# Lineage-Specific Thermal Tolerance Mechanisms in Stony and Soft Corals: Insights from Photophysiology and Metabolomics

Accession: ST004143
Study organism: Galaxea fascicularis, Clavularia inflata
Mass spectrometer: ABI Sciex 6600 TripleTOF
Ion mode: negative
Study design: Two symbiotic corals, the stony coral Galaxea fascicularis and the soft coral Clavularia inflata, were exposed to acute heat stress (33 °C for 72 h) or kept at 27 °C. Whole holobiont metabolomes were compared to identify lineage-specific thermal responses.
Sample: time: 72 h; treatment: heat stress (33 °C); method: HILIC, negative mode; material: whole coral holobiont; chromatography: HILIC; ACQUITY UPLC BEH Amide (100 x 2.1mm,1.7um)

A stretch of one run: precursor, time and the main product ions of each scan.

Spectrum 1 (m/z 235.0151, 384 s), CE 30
99.005[100]
138.937[79]
149.063[41]
59.016[13]

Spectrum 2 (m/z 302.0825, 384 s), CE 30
154.048[100]
138.016[34]
180.025[29]
72.995[28]
302.083[13]

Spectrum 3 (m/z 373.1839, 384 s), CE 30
59.014[100]
337.012[96]
173.100[34]

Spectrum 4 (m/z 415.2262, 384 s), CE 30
173.105[100]
89.020[81]
415.230[58]
285.215[48]
145.056[34]

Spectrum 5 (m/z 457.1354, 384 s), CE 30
145.097[100]
457.137[59]

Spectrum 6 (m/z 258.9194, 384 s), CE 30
240.908[100]

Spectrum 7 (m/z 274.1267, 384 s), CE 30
168.028[100]
131.032[59]
87.042[48]

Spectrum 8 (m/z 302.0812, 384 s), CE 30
154.050[100]
72.998[92]
131.084[77]
59.015[21]

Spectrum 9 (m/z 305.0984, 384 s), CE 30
161.043[100]
83.019[72]
131.046[54]
119.034[52]
179.054[42]
114.019[25]
186.037[21]
100.968[16]

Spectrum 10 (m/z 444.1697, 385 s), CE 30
329.149[100]
128.033[58]
242.070[53]
113.035[36]

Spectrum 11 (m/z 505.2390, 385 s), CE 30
505.246[100]
505.211[15]

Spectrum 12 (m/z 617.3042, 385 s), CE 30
617.310[100]

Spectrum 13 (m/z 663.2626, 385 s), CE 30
663.260[100]
563.015[5]
646.230[4]
387.155[3]
646.253[3]
645.258[3]
369.133[2]
145.062[1]
128.036[1]
401.210[1]
227.065[1]

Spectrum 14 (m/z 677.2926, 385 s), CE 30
659.260[100]
633.271[50]
660.248[20]
659.291[15]

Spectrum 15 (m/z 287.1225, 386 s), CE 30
166.033[100]
112.043[66]
159.108[59]
158.050[59]
154.063[39]
61.990[37]
130.060[18]

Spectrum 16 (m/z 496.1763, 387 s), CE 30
154.062[100]
265.166[5]
154.010[4]

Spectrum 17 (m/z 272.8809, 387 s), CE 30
116.929[100]
236.863[22]
188.936[11]
172.963[7]
167.048[5]
150.018[5]
78.960[5]
99.926[5]

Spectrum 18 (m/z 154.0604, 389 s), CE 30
93.047[100]
137.029[35]
80.038[26]
71.012[22]
67.028[15]
81.045[11]
72.006[5]

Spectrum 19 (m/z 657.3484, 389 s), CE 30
657.355[100]
627.337[25]
584.338[9]
648.823[8]

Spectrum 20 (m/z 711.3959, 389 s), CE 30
711.398[100]
681.387[19]
681.415[3]

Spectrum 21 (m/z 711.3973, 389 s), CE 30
711.408[100]
681.386[23]
681.415[6]
709.116[3]
693.397[1]
597.716[1]
141.016[1]
451.103[1]

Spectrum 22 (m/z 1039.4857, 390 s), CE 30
1039.492[100]
1039.459[19]

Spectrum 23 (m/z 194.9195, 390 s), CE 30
176.895[100]
159.892[82]
116.928[13]

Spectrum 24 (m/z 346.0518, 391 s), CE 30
210.998[100]
78.959[14]
96.969[6]

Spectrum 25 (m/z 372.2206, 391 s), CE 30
145.096[100]
271.210[59]
169.104[46]
328.228[32]
115.091[25]

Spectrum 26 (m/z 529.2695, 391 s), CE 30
529.274[100]
512.264[9]
397.205[8]
173.106[8]
241.110[7]
355.198[6]

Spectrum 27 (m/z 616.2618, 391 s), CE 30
616.268[100]
572.245[8]
457.208[7]
586.319[6]

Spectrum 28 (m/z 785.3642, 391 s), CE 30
767.356[100]
141.019[43]

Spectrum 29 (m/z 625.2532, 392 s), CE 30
625.254[100]
581.237[13]
581.215[7]
623.270[1]

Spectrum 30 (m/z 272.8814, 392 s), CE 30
116.928[100]
167.045[20]

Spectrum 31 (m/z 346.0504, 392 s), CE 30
211.000[100]
134.048[28]
78.958[21]

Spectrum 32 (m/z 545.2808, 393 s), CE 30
515.300[100]
510.262[67]
527.263[49]
515.325[48]
483.258[47]
480.254[39]
483.226[37]
501.285[33]
480.226[30]
501.239[30]
457.254[28]
527.281[25]
501.266[24]
141.014[22]
400.250[21]
528.269[18]
510.235[18]
498.270[18]
527.296[14]
471.300[12]
466.233[11]
59.016[10]
527.228[6]

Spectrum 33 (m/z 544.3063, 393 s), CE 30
544.307[100]
514.299[38]
500.283[18]
497.267[11]
225.799[5]
526.254[4]
225.948[3]
221.270[3]
471.218[3]
229.131[3]
356.260[3]
223.763[3]
526.305[2]
224.027[2]
224.893[2]
497.303[2]
461.903[2]
228.904[1]
59.014[1]
141.012[1]

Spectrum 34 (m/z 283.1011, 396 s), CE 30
168.075[100]
179.094[41]
201.024[39]
168.083[33]
59.014[30]
126.044[30]
204.079[28]
113.041[27]
61.988[15]
157.036[15]
248.977[12]
151.060[10]
178.096[8]
162.895[7]
109.018[5]
157.045[5]
156.985[5]
41.998[4]

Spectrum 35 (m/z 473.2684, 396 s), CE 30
443.262[100]
429.234[83]
131.049[67]
455.267[31]
429.262[30]
410.901[15]
141.018[13]
61.990[13]
305.074[13]
59.014[13]
130.060[12]
89.028[10]
61.993[6]
160.078[5]

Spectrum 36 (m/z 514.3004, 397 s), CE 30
514.298[100]
257.155[6]
340.170[5]
497.265[4]
470.291[4]
471.197[3]
359.172[3]
61.989[3]
289.941[2]
424.865[2]
413.939[2]
255.139[2]
387.901[2]
368.163[2]
145.097[2]
145.060[2]
484.298[1]
342.240[1]
59.016[1]
141.016[1]
496.181[1]
496.234[1]
426.172[1]

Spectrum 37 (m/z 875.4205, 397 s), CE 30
875.432[100]
461.207[2]
857.399[2]

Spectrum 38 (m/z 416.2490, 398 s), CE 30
372.225[100]
145.096[28]
386.198[14]
328.231[11]
386.211[11]
241.069[11]
127.049[10]
201.091[10]
229.155[8]
129.067[8]
128.033[8]
116.073[7]
188.064[6]
87.054[5]
148.043[5]
328.248[5]
257.191[4]
61.987[4]
216.139[4]
74.023[4]
64.955[3]
144.075[3]
59.013[3]

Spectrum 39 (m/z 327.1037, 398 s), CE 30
208.020[100]
265.147[50]
136.008[19]
61.989[17]
238.019[15]
186.038[13]
141.017[11]
180.020[10]
178.009[6]
126.051[4]
215.070[3]
208.043[3]

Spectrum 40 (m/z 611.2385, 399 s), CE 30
611.243[100]
567.218[12]
581.233[10]

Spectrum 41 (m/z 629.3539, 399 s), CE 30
585.329[100]
611.376[29]

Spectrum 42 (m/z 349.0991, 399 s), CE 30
248.974[100]
188.935[44]

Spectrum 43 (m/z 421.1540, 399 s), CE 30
299.094[100]
96.009[45]
202.074[33]

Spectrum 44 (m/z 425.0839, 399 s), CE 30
61.991[100]

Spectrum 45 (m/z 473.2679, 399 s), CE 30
473.272[100]
131.046[74]
443.251[58]
113.039[20]
145.062[11]

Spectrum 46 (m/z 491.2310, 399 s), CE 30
186.041[100]
231.100[58]
99.047[8]

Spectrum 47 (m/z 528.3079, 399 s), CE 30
528.309[100]

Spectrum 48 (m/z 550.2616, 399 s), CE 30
550.267[100]
550.242[16]
550.220[5]

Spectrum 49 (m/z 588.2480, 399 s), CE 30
544.313[100]
544.288[62]
544.239[46]
500.270[29]

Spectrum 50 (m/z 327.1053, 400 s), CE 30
208.016[100]
265.144[66]
208.027[62]
186.041[24]
96.956[17]
208.050[17]

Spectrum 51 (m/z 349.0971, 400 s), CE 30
248.986[100]
